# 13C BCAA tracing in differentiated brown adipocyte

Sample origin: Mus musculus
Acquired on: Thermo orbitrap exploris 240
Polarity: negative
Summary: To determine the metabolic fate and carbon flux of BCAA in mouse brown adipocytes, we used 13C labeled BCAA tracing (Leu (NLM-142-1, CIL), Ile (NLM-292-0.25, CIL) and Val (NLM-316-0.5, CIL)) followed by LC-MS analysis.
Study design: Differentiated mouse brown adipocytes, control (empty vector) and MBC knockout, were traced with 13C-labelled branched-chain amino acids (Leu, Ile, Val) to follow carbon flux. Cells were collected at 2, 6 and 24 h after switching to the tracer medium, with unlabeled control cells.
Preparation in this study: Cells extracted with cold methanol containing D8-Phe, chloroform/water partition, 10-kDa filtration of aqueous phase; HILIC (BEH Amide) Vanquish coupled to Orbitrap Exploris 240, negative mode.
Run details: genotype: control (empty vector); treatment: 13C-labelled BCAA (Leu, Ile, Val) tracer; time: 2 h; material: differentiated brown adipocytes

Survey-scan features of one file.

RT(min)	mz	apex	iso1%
3.41	330.482	2.2e5	-
3.41	301.983	2.0e5	-
3.41	356.982	1.8e5	-
3.41	500.322	1.5e5	-
3.41	199.970	1.4e5	-
3.41	299.986	9.5e4	-
3.41	91.967	9.4e4	-
3.41	407.989	9.0e4	-
3.41	489.491	7.5e4	-
3.41	110.917	7.3e4	-
3.41	692.670	7.3e4	46
3.43	89.970	5.9e5	-
3.43	329.483	3.0e5	-
3.43	836.010	2.2e5	-
3.43	695.333	1.7e5	-
3.43	694.002	1.7e5	-
3.43	251.040	1.3e5	-
3.43	697.330	1.0e5	-
3.43	461.991	7.3e4	-
3.44	165.077	1.0e6	7
3.44	190.037	7.2e5	8
3.44	200.098	2.4e5	-
3.44	74.940	2.2e5	-
3.44	108.920	2.2e5	-
3.44	498.991	2.1e5	-
3.44	202.094	1.3e5	-
3.44	281.055	1.2e5	-
3.45	499.656	1.9e5	-
3.45	836.675	1.6e5	-
3.45	496.994	1.2e5	-
3.47	92.928	8.4e5	-
3.47	695.999	1.8e5	-
3.47	462.989	1.7e5	-
3.47	463.988	9.8e4	-
3.47	515.993	8.9e4	-
3.47	460.992	8.6e4	-
3.47	332.479	7.3e4	-
3.48	497.659	1.4e5	-
3.49	288.086	8.9e5	10
3.49	693.336	1.3e5	-
3.49	273.075	7.7e4	-
3.49	221.084	6.8e4	-
3.51	157.027	9.3e5	4
3.51	225.024	4.2e5	-
3.51	181.072	2.4e5	-
3.51	121.051	1.1e5	-
3.51	136.863	8.1e4	-
3.52	839.006	1.5e5	96
3.52	224.028	1.0e5	-
3.54	236.093	2.3e5	-
3.54	839.505	8.9e4	-
3.54	783.672	8.7e4	-
3.56	838.007	3.1e5	-
3.56	290.083	3.0e5	-
3.56	840.004	1.6e5	-
3.56	326.111	1.0e5	-
3.56	836.509	9.8e4	160
3.56	785.669	8.6e4	-
3.56	676.999	7.4e4	-
3.56	800.674	6.8e4	-
3.58	498.325	1.9e5	-
3.58	229.135	1.7e5	-
3.58	303.085	1.2e5	-
3.58	783.007	9.6e4	-
3.58	659.332	7.7e4	-
3.59	837.341	1.9e5	-
3.59	177.999	1.0e5	-
3.60	120.057	2.0e5	-
3.60	170.985	1.9e5	-
3.60	802.005	8.0e4	-
3.62	176.039	1.0e6	-
3.62	188.952	6.4e5	8
3.62	128.035	3.5e5	-
3.62	134.866	1.4e5	-
3.63	100.031	9.6e5	-
3.63	252.942	2.0e5	-
3.63	254.939	7.4e4	-
3.65	132.868	5.3e5	-
3.65	135.076	5.1e5	-
3.65	198.954	2.4e5	-
3.65	208.129	2.2e5	-
3.65	838.506	1.0e5	-
3.65	202.108	9.2e4	-
3.66	190.949	4.5e5	9
3.66	122.072	4.3e5	-
3.66	117.019	3.3e5	-
3.66	168.989	2.9e5	-
3.66	134.865	2.4e5	-
3.66	116.035	1.8e5	-
3.66	88.004	1.6e5	-
3.66	330.919	1.6e5	-
3.66	165.019	1.5e5	-
3.66	174.964	1.4e5	-
3.66	136.863	1.3e5	-
3.66	158.939	8.1e4	-
3.66	194.989	7.2e4	-
3.66	144.992	6.8e4	-
3.67	156.912	6.1e5	-
3.67	166.018	6.1e5	-
3.67	118.993	3.0e5	-
3.67	75.009	3.0e5	-
3.67	158.911	1.9e5	-
3.67	112.923	1.2e5	-
3.67	205.029	1.2e5	-
3.67	84.991	1.1e5	-
3.67	131.035	8.5e4	-
3.67	160.908	8.4e4	-
3.67	126.031	7.7e4	-
3.67	244.986	6.9e4	-
3.69	134.895	1.0e6	-
3.69	94.925	9.0e5	-
3.69	365.015	6.0e5	11
3.69	155.911	5.6e5	-
3.69	169.834	5.5e5	-
3.69	332.059	5.3e5	-
3.69	358.127	5.2e5	-
3.69	157.908	5.0e5	-
3.69	184.927	5.0e5	-
3.69	129.056	4.9e5	-
3.69	436.283	3.6e5	20
3.69	251.079	3.0e5	-
3.69	170.024	2.9e5	-
3.69	283.264	2.8e5	20
3.69	290.063	2.7e5	-
3.69	258.055	2.4e5	-
3.69	323.040	2.2e5	-
3.69	558.334	2.1e5	31
3.69	267.091	2.1e5	-
3.69	96.970	1.9e5	-
3.69	287.056	1.8e5	-
3.69	108.902	1.6e5	-
3.69	96.922	1.5e5	-
3.69	135.895	1.4e5	-
3.69	160.935	1.3e5	-
3.69	159.905	1.3e5	-
3.69	216.018	1.2e5	-
3.69	272.054	1.2e5	-
3.69	110.899	1.2e5	-
3.69	287.064	1.2e5	-
3.69	158.909	1.1e5	-
3.69	172.021	9.9e4	-
3.69	167.835	9.6e4	-
3.69	223.022	9.3e4	-
3.69	164.840	9.2e4	-
3.69	281.249	8.6e4	-
3.69	323.023	8.1e4	-
3.69	325.037	7.9e4	-
3.69	531.306	7.0e4	-
3.70	134.047	9.0e5	-
3.70	190.037	8.3e5	-
3.70	167.837	5.6e5	-
3.70	255.233	5.3e5	17
3.70	211.947	4.9e5	-
3.70	210.950	4.0e5	-
3.70	136.892	3.2e5	-
3.70	159.030	3.2e5	-
3.70	137.987	2.6e5	-
3.70	171.832	2.3e5	-
3.70	129.019	1.4e5	-
3.70	360.124	1.4e5	-
3.70	329.039	1.4e5	-
3.70	556.318	1.3e5	-
3.70	171.889	1.3e5	-
3.70	128.999	1.2e5	-
3.70	245.080	9.8e4	-
3.70	124.077	9.6e4	-
3.70	173.886	8.2e4	-
3.70	112.052	7.4e4	-
3.70	194.906	7.4e4	-
3.71	119.947	5.8e5	-
3.71	240.036	5.6e5	8
3.71	392.034	1.9e5	-
3.71	385.146	1.6e5	-
3.71	237.062	1.4e5	-
3.71	160.044	1.4e5	-
3.71	350.059	1.3e5	-
3.71	261.055	1.1e5	-
3.71	204.076	1.0e5	-
3.71	382.172	9.6e4	-
3.71	194.057	7.4e4	-
3.71	203.086	7.3e4	-
3.71	83.025	7.1e4	-
3.71	203.087	6.9e4	-
3.73	177.040	2.0e5	-
3.73	74.025	1.5e5	-
3.73	179.038	1.0e5	-
3.73	199.038	9.8e4	-
3.73	332.038	8.8e4	-
3.73	243.112	8.6e4	-
3.73	275.125	7.1e4	-
3.74	530.302	2.3e5	-
3.74	101.035	1.1e5	-
3.74	153.982	9.9e4	-
3.74	340.027	9.8e4	-
3.74	129.031	7.6e4	-
3.74	532.299	7.1e4	-
3.75	554.347	7.0e5	28
3.75	228.043	5.4e5	11
3.75	157.037	3.8e5	-
3.75	255.062	3.4e5	-
